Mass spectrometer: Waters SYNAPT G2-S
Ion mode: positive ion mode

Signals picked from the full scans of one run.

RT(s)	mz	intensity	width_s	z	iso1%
138	245.1374	5.6e2	16	-	-
138	195.0638	4.4e2	28	-	-
138	229.1045	4.1e2	33	-	-
138	140.9945	3.4e2	72	-	-
138	100.5094	2.7e2	20	-	-
138	210.1112	2.6e2	25	-	-
138	253.1054	2.3e2	61	-	-
138	105.9544	2.2e2	41	-	-
143	125.9867	7.6e2	64	-	-
143	127.9787	4.2e2	16	-	-
143	333.1893	3.0e2	40	-	-
143	231.1225	2.8e2	48	-	-
143	650.6641	2.7e2	36	-	-
143	210.0795	2.4e2	28	-	-
143	258.8853	2.4e2	79	-	-
143	292.8565	2.3e2	61	-	-
146	297.1680	6.0e2	20	-	-
146	237.9393	5.6e2	20	-	-
146	458.8986	2.7e2	35	-	-
146	271.1133	2.7e2	20	-	-
146	199.0940	2.4e2	84	-	-
146	193.0845	2.1e2	44	-	-
150	227.0890	1.7e3	31	-	-
150	289.1606	5.4e2	40	-	-
150	241.8859	3.7e2	20	-	-
150	128.9716	2.2e2	224	-	-
150	116.9632	2.1e2	91	-	-
150	271.9116	1.4e2	25	-	-
150	183.9307	1.3e2	20	-	-
154	231.0607	9.2e2	28	-	-
154	476.3050	8.9e2	15	-	-
154	318.1646	8.1e2	12	-	-
154	240.0075	7.6e2	20	-	-
154	613.3392	6.6e2	16	-	-
154	258.0185	6.4e2	20	-	-
154	225.0434	5.5e2	56	-	-
154	246.8969	5.1e2	56	-	-
154	286.0131	4.0e2	23	-	-
154	108.9616	3.3e2	48	-	-
154	225.9127	2.4e2	168	-	-
154	193.1334	2.3e2	76	-	-
158	285.1305	1.1e3	31	-	-
158	156.8903	8.7e2	148	-	-
158	357.8391	4.6e2	84	-	-
158	653.5024	3.0e2	23	-	-
158	234.9428	2.4e2	59	-	-
158	188.0203	1.9e2	53	-	-
163	780.5847	5.6e2	33	-	-
163	314.9958	4.8e2	21	-	-
163	385.8400	3.2e2	161	-	-
163	143.9804	2.9e2	56	-	-
163	221.1173	2.6e2	53	-	-
163	168.9247	2.3e2	36	-	-
163	265.1056	1.8e2	16	-	-
166	211.1446	9.2e2	44	-	-
166	272.0346	4.5e2	61	-	-
166	784.1852	3.3e2	48	-	-
166	192.9217	3.0e2	64	-	-
166	119.0901	2.1e2	56	-	-
166	216.9354	1.7e2	48	-	-
171	755.6206	1.1e3	25	-	-
171	207.0996	7.6e2	48	-	-
171	209.9412	4.9e2	68	-	-
171	114.9629	4.2e2	31	-	-
171	650.4919	3.0e2	20	-	-
171	277.1419	3.0e2	51	-	-
171	331.8853	2.9e2	232	-	-
171	206.9491	2.6e2	36	-	-
171	402.8061	2.3e2	84	-	-
174	237.9368	5.6e2	48	-	-
174	250.9538	4.6e2	25	-	-
174	168.9198	3.6e2	99	-	-
174	197.9094	3.4e2	35	-	-
174	109.9693	3.1e2	20	-	-
174	654.3312	2.5e2	28	-	-
178	209.1159	4.6e2	44	-	-
178	189.9423	3.1e2	48	-	-
178	248.9044	2.8e2	40	-	-
178	210.9420	2.7e2	53	-	-
178	178.9085	2.7e2	44	-	-
178	207.9852	2.4e2	133	-	-
178	302.0787	1.9e2	40	-	-
178	339.8318	1.7e2	28	-	-
178	131.9714	1.6e2	33	-	-
178	243.1181	1.5e2	23	-	-
182	135.9924	5.8e2	237	-	-
182	307.1519	5.1e2	53	-	-
182	205.0839	4.9e2	35	-	-
182	265.1421	3.7e2	20	-	-
182	252.8968	3.2e2	120	-	-
182	182.0597	2.9e2	71	-	-
182	263.9015	2.7e2	64	-	-
182	177.1274	2.0e2	120	-	-
182	407.8218	1.8e2	43	-	-
182	267.9525	1.6e2	56	-	-
182	169.9136	1.4e2	48	-	-
186	117.9598	8.9e2	128	-	-
186	201.1127	7.7e2	31	-	-
186	279.8642	5.1e2	84	-	-
186	237.9396	4.9e2	59	-	-
